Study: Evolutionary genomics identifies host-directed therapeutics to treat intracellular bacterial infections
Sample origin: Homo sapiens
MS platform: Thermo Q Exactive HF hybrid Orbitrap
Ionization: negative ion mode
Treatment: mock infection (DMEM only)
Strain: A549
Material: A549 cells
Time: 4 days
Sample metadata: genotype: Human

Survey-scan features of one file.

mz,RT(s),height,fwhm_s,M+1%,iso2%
317.0465,454,2.9e5,7,-,-
759.8694,455,1.2e5,5,-,-
112.9970,455,3.3e5,10,-,-
181.0191,456,5.0e5,8,-,-
128.0351,456,1.6e5,7,-,-
112.6477,457,2.7e5,4,-,-
860.8480,457,1.1e6,25,19,-
826.8547,457,5.4e5,22,-,-
522.9145,457,3.3e5,11,-,-
759.3684,457,3.0e5,3,-,-
384.8009,457,1.9e5,8,-,-
623.3936,457,1.9e5,11,64,-
690.8794,458,1.1e6,16,-,-
758.8669,458,8.6e5,20,-,-
180.9295,458,4.4e5,6,-,-
894.8420,458,3.6e5,13,-,-
72.9884,458,1.1e5,14,-,-
268.1037,458,6.9e5,2,-,-
248.8897,458,6.0e5,5,-,-
68.9956,458,3.8e5,2,-,-
691.3814,458,3.7e5,4,-,-
248.9486,458,3.5e5,5,-,-
113.2311,458,1.6e5,24,-,-
520.8866,458,1.4e5,3,-,-
554.9036,458,1.3e5,9,-,-
115.9204,458,1.3e5,5,-,-
158.0821,458,1.2e5,7,-,-
67.9877,458,1.2e5,9,-,-
316.8397,460,2.4e5,7,-,-
385.0745,461,1.3e5,5,-,-
861.3492,462,2.1e5,17,-,-
759.8692,462,1.6e5,4,-,-
316.8484,462,2.3e5,3,-,-
157.0117,462,2.2e5,9,-,-
827.3557,462,1.9e5,14,-,-
90.9883,462,1.8e5,5,-,-
119.0540,462,1.2e5,7,-,-
249.0313,462,5.0e5,13,-,-
725.3747,463,2.8e5,13,-,-
302.6950,463,2.0e5,4,-,-
895.3435,463,1.7e5,4,-,-
68.9956,464,2.8e5,6,-,-
248.8849,465,3.6e5,7,-,-
385.0712,466,1.4e5,8,-,-
181.0195,466,3.3e5,6,-,-
385.0789,466,1.2e5,6,-,-
248.0540,467,2.3e5,7,-,-
317.0561,468,2.0e5,4,-,-
658.8899,468,1.4e5,6,-,-
255.0963,468,1.0e5,5,-,-
68.9955,468,3.4e5,4,-,-
113.3245,468,1.7e5,4,-,-
316.0413,468,1.2e5,8,-,-
116.0716,469,1.0e5,10,-,-
180.9639,469,2.0e5,3,-,-
316.8463,470,2.7e5,6,-,-
248.9453,470,2.3e5,4,-,-
144.9233,470,1.4e5,13,-,-
327.9700,470,1.0e5,8,-,-
317.0469,470,2.2e5,4,-,-
520.8869,470,1.1e5,11,-,-
278.1146,470,5.5e5,3,16,-
346.1020,470,3.0e5,3,-,-
115.9205,470,2.6e5,8,-,-
187.9998,470,2.0e5,9,-,-
414.0894,470,1.5e5,4,-,-
264.0101,470,1.5e5,8,-,-
132.9232,470,1.3e5,6,-,-
68.9956,471,3.2e5,5,-,-
174.0406,471,2.9e5,9,-,-
196.0226,471,2.6e5,9,-,-
133.0665,471,2.2e5,8,-,-
187.1087,471,2.0e5,6,-,-
120.0124,471,1.6e5,7,-,-
97.0117,471,1.2e5,10,-,-
227.0772,471,1.1e6,9,11,-
225.0615,471,6.3e5,8,-,-
179.0560,471,5.9e5,8,-,-
191.9947,471,2.2e5,10,-,-
248.9487,471,2.1e5,4,-,-
119.0347,471,1.2e5,6,-,-
170.9441,471,1.1e5,9,-,-
124.0073,472,7.5e5,10,-,-
100.9335,472,1.4e5,7,-,-
248.8912,472,2.3e5,5,-,-
128.0352,473,5.2e5,12,-,-
181.0190,473,1.9e5,5,-,-
248.8884,474,2.7e5,4,-,-
90.9879,474,2.5e5,12,-,-
217.1192,474,3.9e5,4,-,-
249.0351,474,2.1e5,4,-,-
285.1069,474,1.6e5,3,-,-
180.9298,474,1.4e5,4,-,-
113.0058,474,8.5e5,2,-,-
259.1297,476,1.6e5,3,-,-
245.1142,476,1.2e5,3,-,-
96.9695,476,8.7e5,2,-,-
113.0085,477,1.1e6,2,-,-
394.8907,478,2.3e5,6,-,-
510.8813,478,1.8e5,3,-,-
578.8695,478,1.5e5,2,-,-
646.8567,478,1.3e5,2,-,-
241.0805,478,1.1e5,3,-,-
526.8761,478,1.1e5,3,-,-
173.0930,478,8.4e5,3,8,-
306.9191,478,2.6e5,5,-,-
374.9066,478,2.0e5,4,-,-
442.8940,478,1.9e5,3,-,-
458.8889,478,1.1e5,5,-,-
134.8652,479,7.2e5,7,-,-
136.8630,479,2.5e5,7,-,-
390.9014,479,1.4e5,6,-,-
199.0013,479,1.1e6,9,5,1
132.8678,479,8.6e5,7,-,-
247.0394,479,3.5e5,3,7,-
266.9888,479,2.7e5,7,-,-
166.9750,479,2.7e5,10,-,-
334.9763,479,1.6e5,5,-,-
356.9582,479,1.2e5,5,-,-
203.0173,479,7.8e5,7,5,-
102.9568,479,4.7e5,14,-,-
326.9033,479,1.3e5,8,-,-
129.9757,480,2.2e5,8,-,-
112.9818,480,1.1e5,2,-,-
258.1459,480,3.7e5,3,14,-
305.0789,481,3.4e5,3,11,-
373.0663,481,1.2e5,3,-,-
259.1299,481,5.7e5,3,13,-
258.9158,482,1.2e5,19,-,-
146.9385,482,3.3e5,19,-,-
285.1069,483,1.4e5,3,-,-
190.9284,483,7.6e5,19,-,-
217.0484,483,1.6e5,8,-,-
220.0074,483,3.3e5,5,-,-
302.0992,483,1.1e5,3,-,-
88.0404,484,1.2e6,1,5,-
130.0621,484,7.6e5,1,8,-
61.9882,484,6.3e5,5,-,-
293.0491,484,1.4e5,6,-,-
192.9887,484,1.5e5,6,-,-
198.0496,485,7.2e5,3,6,-
175.9998,485,3.8e5,3,-,-
266.0376,485,2.1e5,3,-,-
187.1087,485,2.0e5,3,-,-
278.1146,485,1.9e5,4,14,-
334.0244,485,1.7e5,3,-,-
134.0472,485,1.7e5,17,-,-
188.0208,485,1.5e5,3,-,-
250.0211,485,1.3e5,3,-,-
349.1013,485,1.2e5,3,-,-
402.0123,485,1.1e5,3,-,-
163.0248,485,1.0e5,5,-,-
235.0758,485,7.4e5,3,8,-
245.1143,485,5.0e5,3,13,-
420.1183,485,4.9e5,3,15,-
173.0931,485,3.9e5,3,6,-
274.9740,485,3.3e5,4,-,-
117.0192,485,2.5e5,63,-,-
191.0496,485,2.3e5,3,-,-
144.9917,485,2.1e5,8,-,-
276.1024,485,2.1e5,2,-,-
202.0721,485,1.3e5,3,-,-
124.0073,485,1.1e5,4,-,-
231.9871,485,1.1e5,4,-,-
448.1394,485,1.1e5,5,30,-
282.0427,485,1.1e5,4,-,-
174.0407,485,1.0e5,3,-,-
140.9860,486,5.3e5,3,-,-
105.0193,486,4.3e5,5,-,-
165.0224,486,2.9e5,4,19,-
179.0560,486,2.9e5,5,-,-
120.0124,486,2.6e5,4,-,-
324.0537,486,2.5e5,3,17,-
403.1648,486,2.2e5,2,-,-
94.9950,486,2.2e5,5,-,-
308.0989,486,1.8e5,3,-,-
233.9707,486,1.5e5,3,-,-
321.0347,486,1.4e5,3,-,-
186.9339,486,1.3e5,8,-,-
187.0470,486,1.1e5,3,-,-
231.8665,486,1.0e5,5,-,-
149.0454,486,1.0e5,5,-,-
185.0931,486,1.2e6,4,7,-
258.1459,486,1.2e6,2,13,-
130.0509,486,1.1e6,3,6,-
311.0985,486,9.6e5,3,13,-
236.9894,486,6.9e5,4,-,-
113.0243,486,4.5e5,3,-,-
161.0454,486,4.1e5,3,-,-
211.0823,486,3.1e5,3,-,-
111.0199,486,2.6e5,3,-,-
177.0338,486,1.5e5,4,-,-
82.9720,486,1.4e5,43,-,-
328.0483,486,1.3e5,4,-,-
374.1086,486,1.1e5,3,-,-
282.1458,486,1.0e5,3,-,-
215.1037,486,1.1e6,4,9,-
116.9285,486,6.1e5,10,-,-
425.0914,486,2.5e5,4,14,-
233.9299,486,2.1e5,8,-,-
